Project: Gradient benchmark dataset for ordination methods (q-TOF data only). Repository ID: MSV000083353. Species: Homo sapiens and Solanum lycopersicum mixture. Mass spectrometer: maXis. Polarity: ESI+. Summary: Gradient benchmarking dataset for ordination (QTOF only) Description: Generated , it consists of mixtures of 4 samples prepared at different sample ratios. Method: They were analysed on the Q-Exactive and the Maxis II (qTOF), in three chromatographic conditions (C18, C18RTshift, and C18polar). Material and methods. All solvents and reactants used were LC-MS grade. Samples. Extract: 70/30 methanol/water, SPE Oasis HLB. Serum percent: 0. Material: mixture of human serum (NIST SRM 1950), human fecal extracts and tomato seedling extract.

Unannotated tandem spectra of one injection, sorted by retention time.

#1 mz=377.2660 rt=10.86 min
- (95.0820 11)
- (123.1165 7)
- (131.0892 8)
- (135.1138 6)
- (137.1344 6)
- (151.0739 16)
- (169.0174 7)
- (170.9966 7)
- (174.9916 9)
- (177.9826 6)
- (178.9844 8)
- (181.0071 7)
- (187.0051 10)
- (187.1497 7)
- (189.0061 15)
- (191.0044 9)
- (207.0674 11)
- (211.0322 7)
- (219.2185 6)
- (225.0443 8)
- (227.0495 6)
- (229.0139 6)
- (232.0090 5)
- (235.0352 5)
- (248.0600 5)
- (281.0911 6)
- (282.0988 6)
- (283.1172 6)
- (321.2054 6)
- (333.1563 12)
- (334.1681 13)
- (335.1836 15)
- (339.2206 10)
- (362.3394 5)
- (375.3005 7)
- (377.2652 100)

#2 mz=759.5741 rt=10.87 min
- (184.0730 16)
- (377.2651 39)
- (378.2691 8)
- (379.2804 11)
- (401.2660 2)
- (405.2968 100)
- (406.3003 19)

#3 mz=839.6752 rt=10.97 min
- (104.1096 3)
- (181.0730 4)
- (184.0699 4)
- (189.1565 3)
- (207.1777 4)
- (227.1109 3)
- (227.7705 3)
- (237.0714 4)
- (321.2723 3)
- (337.2003 4)
- (339.1629 3)
- (357.2777 5)
- (375.2181 3)
- (377.2650 14)
- (379.1360 3)
- (379.2294 7)
- (379.2818 100)
- (380.2856 25)
- (381.2890 5)
- (404.2748 3)
- (413.2964 3)
- (425.3666 4)
- (440.3179 3)
- (445.3270 4)
- (471.3526 3)
- (481.3632 16)
- (482.3773 3)
- (483.2704 4)
- (483.3804 55)
- (484.3829 14)
- (485.3579 25)
- (517.3232 3)

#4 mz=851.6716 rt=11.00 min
- (337.2021 2)
- (403.2823 28)
- (404.2851 7)
- (405.2931 2)
- (470.3719 3)
- (471.3807 100)
- (472.3838 30)
- (473.3825 8)

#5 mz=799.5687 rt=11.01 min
- (403.2813 48)
- (404.2843 12)
- (419.2762 100)
- (420.2797 28)
- (421.2848 4)

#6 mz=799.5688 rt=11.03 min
- (359.2544 3)
- (403.2813 36)
- (404.2858 8)
- (419.2767 100)
- (420.2810 24)
- (421.2813 4)

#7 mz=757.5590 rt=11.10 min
- (184.0736 22)
- (357.2788 3)
- (377.2660 50)
- (378.2708 11)
- (379.2659 2)
- (403.2811 100)
- (404.2840 28)
- (405.2873 3)

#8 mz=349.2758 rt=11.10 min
- (109.0649 7)
- (109.1033 2)
- (110.0624 4)
- (123.0825 8)
- (133.1039 2)
- (136.0870 2)
- (139.1081 3)
- (145.1018 2)
- (179.1428 100)
- (180.1457 19)
- (181.1513 3)
- (189.1170 2)
- (193.1574 5)
- (213.0828 2)
- (349.2765 11)

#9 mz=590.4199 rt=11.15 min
- (95.0845 4)
- (98.9746 8)
- (113.0598 4)
- (116.9847 3)
- (119.0809 4)
- (135.1181 5)
- (147.1180 7)
- (151.1485 6)
- (158.9964 5)
- (175.1515 4)
- (180.1158 7)
- (187.1500 4)
- (189.1233 14)
- (191.0221 8)
- (201.0075 9)
- (210.1281 86)
- (212.1235 4)
- (219.0177 12)
- (219.1314 17)
- (303.2644 12)
- (321.2789 39)
- (322.2793 11)
- (335.2241 12)
- (359.2241 100)
- (360.2275 29)
- (363.2231 8)
- (377.2361 54)
- (378.2412 16)
- (379.2415 4)
- (400.2766 35)
- (400.7726 14)
- (401.2370 45)
- (402.2346 8)
- (419.2444 29)
- (420.2529 7)
- (461.2536 4)

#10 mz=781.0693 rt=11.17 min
- (184.0733 2)
- (210.1276 7)
- (219.1333 2)
- (400.2739 19)
- (400.7761 10)
- (401.2770 3)
- (403.2816 100)
- (404.2848 15)

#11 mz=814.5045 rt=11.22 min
- (95.0837 3)
- (162.9675 3)
- (184.0719 40)
- (186.0870 3)
- (277.2500 8)
- (278.0977 4)
- (295.2630 4)
- (303.2642 4)
- (304.2711 4)
- (332.1803 32)
- (333.1854 7)
- (334.2029 4)
- (351.1994 11)
- (356.1766 4)
- (359.2253 3)
- (361.1826 3)
- (364.1703 12)
- (373.2036 10)
- (374.1901 32)
- (375.1236 4)
- (375.1967 100)
- (376.2005 19)
- (377.1845 5)
- (392.1962 4)
- (393.2290 3)
- (403.2815 4)
- (417.2096 28)
- (418.2138 8)
- (430.2929 3)
- (434.2177 4)
- (435.2200 24)
- (436.2185 8)
- (437.1958 5)
- (494.2259 6)
- (610.4510 5)
- (611.4348 4)

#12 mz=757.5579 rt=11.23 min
- (125.0205 3)
- (184.0732 8)
- (377.2657 79)
- (378.2692 19)
- (379.2715 3)
- (403.2815 100)
- (404.2848 26)
- (405.2886 3)

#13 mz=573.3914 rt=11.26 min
- (93.0705 6)
- (95.0479 6)
- (113.0618 29)
- (121.0995 5)
- (127.0710 5)
- (131.0899 5)
- (137.0618 5)
- (167.0086 5)
- (169.0174 7)
- (171.0185 5)
- (173.0076 10)
- (175.0060 6)
- (181.0523 12)
- (183.0310 19)
- (184.9964 5)
- (187.0255 11)
- (197.0479 27)
- (199.0415 16)
- (201.0398 16)
- (211.0882 10)
- (215.0206 7)
- (223.0605 5)
- (223.0921 6)
- (239.0955 5)
- (253.1128 6)
- (277.2523 100)
- (278.2588 28)
- (295.2632 30)
- (296.2657 7)
- (309.1806 6)
- (369.1889 6)
- (381.1967 5)
- (411.1979 5)
- (412.2125 6)
- (413.2016 7)
- (571.4329 5)

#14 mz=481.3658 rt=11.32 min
- (137.0963 6)
- (181.0529 5)
- (193.0874 5)
- (212.2348 5)
- (255.2298 19)
- (256.2662 16)
- (284.2957 5)
- (451.3584 9)
- (452.3546 5)
- (481.3671 100)

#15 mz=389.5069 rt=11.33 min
- (95.0855 4)
- (108.0443 22)
- (109.0988 4)
- (110.0612 6)
- (136.0390 100)
- (138.0549 3)
- (154.0509 13)
- (164.0319 3)
- (206.0799 4)
- (220.1002 2)
- (234.1097 4)
- (239.2367 4)
- (248.1297 5)
- (304.1933 2)
- (318.2071 2)
- (348.2907 6)
- (374.2679 20)

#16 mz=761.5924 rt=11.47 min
- (184.0724 60)
- (185.0781 3)
- (381.2976 31)
- (382.2992 6)
- (399.2495 12)
- (400.2530 16)
- (401.2587 5)
- (403.2820 100)
- (404.2835 29)
- (405.2888 4)

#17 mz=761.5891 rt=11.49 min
- (184.0727 35)
- (185.0759 3)
- (381.2982 33)
- (382.3013 7)
- (399.2499 10)
- (400.2542 10)
- (401.2589 4)
- (403.2817 100)
- (404.2863 22)
- (405.2923 4)

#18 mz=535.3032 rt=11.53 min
- (100.0771 3)
- (105.0716 6)
- (107.0790 3)
- (145.1025 5)
- (155.0099 4)
- (161.0945 3)
- (173.0079 3)
- (174.9923 3)
- (177.0073 3)
- (177.0245 3)
- (184.0743 4)
- (188.0394 3)
- (190.0111 5)
- (203.1768 3)
- (211.0613 3)
- (223.0933 4)
- (228.8951 5)
- (254.9050 4)
- (257.0791 3)
- (257.2522 4)
- (272.1058 4)
- (281.1701 4)
- (282.1781 4)
- (282.2798 5)
- (283.1873 21)
- (284.1957 3)
- (307.1091 3)
- (311.2209 9)
- (313.2105 4)
- (362.1576 5)
- (363.1825 9)
- (435.3165 3)
- (477.2467 3)
- (533.3380 3)
- (533.3845 7)
- (535.3003 100)

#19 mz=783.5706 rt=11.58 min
- (184.0730 16)
- (403.2812 100)
- (404.2852 26)
- (405.2889 3)

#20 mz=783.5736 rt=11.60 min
- (125.0195 2)
- (184.0732 11)
- (403.2814 100)
- (404.2850 25)
- (405.2869 3)

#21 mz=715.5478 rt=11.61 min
- (125.0218 2)
- (335.2551 100)
- (336.2590 20)
- (337.2590 3)
- (403.2811 81)
- (404.2856 20)
- (405.2860 2)

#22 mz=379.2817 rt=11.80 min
- (116.9849 15)
- (131.0013 18)
- (140.9996 18)
- (143.0010 27)
- (145.0111 8)
- (152.9891 13)
- (155.0015 8)
- (159.0133 11)
- (160.9762 9)
- (167.0383 25)
- (169.0148 17)
- (170.9954 13)
- (174.9898 40)
- (175.9855 8)
- (176.9834 10)
- (179.0144 11)
- (179.0353 9)
- (181.0520 20)
- (183.0580 9)
- (185.0092 43)
- (186.9933 13)
- (189.0050 46)
- (190.9979 14)
- (193.0542 9)
- (195.0691 10)
- (199.0276 24)
- (203.0223 17)
- (213.0376 18)
- (215.0220 8)
- (217.0387 7)
- (223.0960 12)
- (243.0523 8)
- (251.0598 8)
- (297.1125 10)
- (297.2797 12)
- (379.2837 100)

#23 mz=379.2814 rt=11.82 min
- (116.9836 6)
- (130.9994 17)
- (140.9846 8)
- (143.0025 9)
- (144.9995 6)
- (145.0155 11)
- (152.9953 12)
- (153.0219 13)
- (154.9989 5)
- (157.0165 10)
- (167.0343 12)
- (169.0149 8)
- (170.9933 21)
- (171.0295 7)
- (174.9899 34)
- (175.9926 5)
- (176.9830 5)
- (179.0352 6)
- (181.0499 13)
- (183.0326 5)
- (185.0110 38)
- (187.0024 8)
- (189.0055 35)
- (191.0036 9)
- (193.0564 5)
- (195.0682 9)
- (199.0257 27)
- (203.0208 14)
- (204.0228 5)
- (209.0860 7)
- (213.0422 6)
- (223.1005 6)
- (225.0403 5)
- (297.2838 10)
- (336.1826 5)
- (379.2809 100)

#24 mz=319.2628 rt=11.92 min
- (93.0715 5)
- (109.0655 8)
- (112.0766 7)
- (137.0587 100)
- (138.0618 6)
- (155.0583 3)
- (164.1082 4)
- (179.1299 6)
- (195.0631 3)

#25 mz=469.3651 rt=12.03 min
- (95.0841 4)
- (107.0836 3)
- (121.1022 5)
- (149.1325 4)
- (165.0860 5)
- (169.1039 3)
- (187.0390 5)
- (188.0455 7)
- (191.1733 4)
- (203.1822 3)
- (209.0814 5)
- (222.1123 3)
- (251.0880 3)
- (283.1114 6)
- (321.2749 3)
- (335.1506 3)
- (381.2165 4)
- (407.3290 3)
- (451.3225 5)
- (469.3652 100)

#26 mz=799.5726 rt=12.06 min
- (123.0429 4)
- (125.0195 3)
- (184.0740 7)
- (209.0832 2)
- (244.1291 4)
- (252.0883 3)
- (267.1307 4)
- (270.1861 3)
- (305.2725 3)
- (307.1882 2)
- (313.2741 3)
- (375.2512 22)
- (376.2705 3)
- (381.2945 12)
- (382.3042 5)
- (387.2762 2)
- (401.3116 2)
- (405.2932 6)
- (418.3305 5)
- (419.3448 2)
- (421.3041 3)
- (427.2154 2)
- (437.1888 3)
- (440.3235 5)
- (441.3347 12)
- (442.3400 3)
- (443.2792 4)
- (447.2448 5)
- (447.3083 100)
- (448.3132 21)
- (469.3596 3)
- (478.3248 2)
- (485.3559 10)
- (491.2516 2)
- (797.5433 2)
- (799.5634 2)

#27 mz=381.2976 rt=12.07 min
- (130.9992 38)
- (132.9946 18)
- (140.9857 18)
- (143.0002 32)
- (144.9984 11)
- (145.0148 18)
- (153.0213 25)
- (157.0177 17)
- (159.0151 12)
- (167.0091 16)
- (167.0362 19)
- (169.0138 13)
- (170.9958 41)
- (171.0280 24)
- (172.9879 11)
- (174.9907 63)
- (176.9870 17)
- (181.0523 28)
- (183.0416 16)
- (184.9876 23)
- (185.0097 60)
- (187.0051 22)
- (189.0054 100)
- (190.0126 15)
- (191.0012 23)
- (195.0681 13)
- (199.0259 62)
- (201.0052 22)
- (201.0231 17)
- (203.0184 27)
- (205.0176 19)
- (211.0294 14)
- (213.0427 18)
- (215.0367 13)
- (235.0977 12)
- (339.1870 11)

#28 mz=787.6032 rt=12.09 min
- (184.0730 16)
- (405.2968 100)
- (406.3003 24)
- (407.3044 5)

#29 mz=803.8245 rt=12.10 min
- (134.0961 6)
- (137.0558 6)
- (149.0988 4)
- (184.0746 29)
- (185.1628 4)
- (203.1428 3)
- (244.1289 44)
- (245.1266 4)
- (284.1957 3)
- (291.1354 4)
- (302.1524 4)
- (316.1689 4)
- (341.2477 5)
- (344.1878 3)
- (357.2827 4)
- (361.2792 5)
- (405.2972 100)
- (406.2999 28)
- (407.2888 5)
- (418.3210 4)
- (419.2782 14)
- (420.2911 4)
- (421.2895 51)
- (422.2950 14)
- (423.3144 3)
- (424.2447 3)
- (433.2909 3)
- (443.2725 6)
- (458.2922 3)
- (465.7992 3)
- (590.3253 7)
- (621.4928 3)
- (622.4851 3)
- (703.4024 9)
- (705.4262 3)
- (801.5482 3)

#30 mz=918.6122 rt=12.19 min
- (153.1259 2)
- (154.0510 2)
- (173.1341 3)
- (179.1058 2)
- (187.0386 3)
- (193.0779 3)
- (209.1294 3)
- (227.1415 6)
- (236.0895 5)
- (304.1964 2)
- (309.2597 3)
- (319.2376 9)
- (337.2520 20)
- (338.2548 12)
- (355.2665 3)
- (357.2844 6)
- (384.2164 2)
- (469.3209 3)
- (470.3311 3)
- (489.2546 3)
- (490.2966 100)
- (491.2446 5)
- (491.3011 30)
- (492.3042 7)
- (508.3013 12)
- (509.3084 3)
- (526.3113 10)
- (527.3240 4)
- (846.5826 4)
- (847.5687 4)
- (864.5648 4)
- (865.5958 3)
- (882.5851 5)
- (883.5837 3)
- (900.5937 3)

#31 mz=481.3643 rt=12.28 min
- (102.0924 2)
- (121.1034 2)
- (139.0759 2)
- (165.0997 3)
- (177.0926 2)
- (181.0820 3)
- (200.9764 2)
- (203.1807 2)
- (204.0197 2)
- (209.0837 3)
- (225.0402 2)
- (227.1769 3)
- (237.1086 2)
- (337.2646 2)
- (411.2592 2)
- (479.3538 3)
- (481.3650 100)

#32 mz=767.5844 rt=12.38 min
- (95.0871 5)
- (149.1315 6)
- (151.0753 5)
- (161.1342 5)
- (165.0830 5)
- (176.1553 6)
- (182.1283 5)
- (184.0722 30)
- (185.0810 5)
- (189.1611 7)
- (191.0718 5)
- (195.0002 7)
- (195.1359 6)
- (221.1541 16)
- (223.0920 5)
- (233.1525 5)
- (235.1657 6)
- (243.2078 5)
- (247.1730 5)
- (271.2194 7)
- (275.2030 10)
- (276.2040 5)
- (283.2654 5)
- (289.2178 5)
- (309.1148 7)
- (321.2541 5)
- (339.2667 5)
- (355.2492 5)
- (355.2734 8)
- (357.2761 100)
- (358.2337 5)
- (358.2762 34)
- (359.2778 10)
- (466.2979 5)
- (481.3383 5)
- (483.3524 8)

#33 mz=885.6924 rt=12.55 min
- (305.2804 3)
- (454.3409 100)
- (455.3446 37)
- (456.3490 7)
- (885.6959 12)

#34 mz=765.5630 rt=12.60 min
- (105.0708 7)
- (109.1001 6)
- (159.1188 11)
- (163.1496 9)
- (177.1611 9)
- (184.0737 44)
- (185.0804 11)
- (195.0037 29)
- (195.1360 7)
- (199.1471 9)
- (205.1294 7)
- (211.1487 9)
- (221.1506 7)
- (227.1399 6)
- (229.1575 10)
- (243.2103 9)
- (245.1518 19)
- (253.1527 7)
- (255.1735 7)
- (263.1945 6)
- (273.1766 6)
- (309.2560 34)
- (310.2622 17)
- (337.2530 24)
- (338.2547 11)
- (339.2589 9)
- (340.1865 6)
- (355.2618 100)
- (356.2655 36)
- (357.2772 58)
- (358.2791 13)
- (370.2094 6)
- (373.2737 54)
- (374.2742 18)
- (391.2800 22)
- (595.4586 6)

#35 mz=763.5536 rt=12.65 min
- (100.0862 2)
- (135.0743 3)
- (147.1171 2)
- (149.1318 2)
- (184.0431 3)
- (184.0735 100)
- (185.0790 10)
- (208.0665 2)
- (223.1490 3)
- (309.2202 3)
- (309.2557 19)
- (310.2641 6)
- (311.2658 2)
- (337.1836 3)
- (337.2587 9)
- (339.2728 2)
- (355.2644 48)
- (356.2642 13)
- (357.2693 8)
- (373.2743 18)
- (391.2838 2)
- (392.2827 2)
- (405.2895 2)
- (464.2953 2)
- (466.2879 2)
- (760.5825 2)
- (761.5074 4)
- (761.5792 5)

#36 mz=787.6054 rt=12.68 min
- (125.0216 3)
- (148.0039 2)
- (184.0733 97)
- (185.0779 10)
- (186.0795 4)
- (378.3040 2)
- (405.2964 100)
- (406.3012 26)
- (407.3057 2)
- (423.3084 5)
- (524.4999 8)
- (525.5109 4)
- (526.5128 3)
- (784.5779 3)
- (785.5295 5)
- (785.6111 2)

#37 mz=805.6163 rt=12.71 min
- (109.1049 3)
- (121.0649 3)
- (125.0208 4)
- (148.9995 3)
- (184.0726 94)
- (185.0730 3)
- (197.0817 3)
- (217.1136 4)
- (244.1358 3)
- (251.1298 2)
- (313.2708 3)
- (314.2780 3)
- (323.2836 3)
- (334.2214 3)
- (334.2625 2)
- (335.2054 2)
- (345.2732 2)
- (363.2869 6)
- (386.2757 3)
- (403.2744 3)
- (405.2361 2)
- (405.2977 100)
- (406.2977 28)
- (407.3065 3)
- (420.3133 4)
- (423.3079 75)
- (424.3132 26)
- (425.3099 3)
- (442.2683 3)
- (475.1107 3)
- (509.3298 3)
- (548.4867 3)
- (623.4999 4)
- (646.4645 3)
- (745.4769 3)
- (802.6365 3)

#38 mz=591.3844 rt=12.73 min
- (91.0592 3)
- (149.1298 3)
- (165.0901 3)
- (175.1479 3)
- (178.0520 3)
- (179.1080 3)
- (204.0503 19)
- (205.0545 5)
- (206.0627 100)
- (207.0671 10)
- (208.0633 4)
- (218.0604 7)
- (222.0589 4)
- (234.0675 3)
- (250.0525 5)
- (250.0908 3)
- (264.2734 4)
- (305.2415 5)
- (307.0764 45)
- (308.0747 8)
- (349.2762 3)
- (405.2049 3)
- (405.2999 4)
- (470.3465 67)
- (471.3498 24)
- (473.3473 3)
- (498.3466 3)
- (573.3758 7)
- (574.3680 7)
- (588.5495 3)
- (589.4511 3)
- (589.5460 3)

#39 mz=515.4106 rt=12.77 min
- (109.1010 6)
- (115.0770 6)
- (121.0993 6)
- (131.0675 6)
- (165.0899 100)
- (166.0927 17)
- (174.1117 5)
- (177.0929 7)
- (203.1064 5)
- (205.1238 5)
- (209.1181 6)
- (228.2317 7)
- (237.1027 6)
- (256.2633 44)
- (257.2586 9)
- (274.2701 5)
- (283.2645 40)
- (284.2636 23)
- (512.5103 16)
- (513.5073 7)

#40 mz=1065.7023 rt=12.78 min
- (138.0547 13)
- (144.0616 4)
- (168.0680 10)
- (186.0773 22)
- (204.0876 98)
- (205.0856 5)
- (219.9053 3)
- (222.0940 3)
- (252.2666 7)
- (253.2742 4)
- (264.2690 100)
- (265.2683 17)
- (282.2815 9)
- (305.1683 3)
- (366.1369 3)
- (490.4880 8)
- (502.4969 11)
- (520.5068 65)
- (521.5177 10)
- (682.5681 10)
- (683.5736 5)
- (784.4502 3)
- (844.6055 6)
- (845.6066 4)
- (1047.7014 5)
- (1048.7183 3)
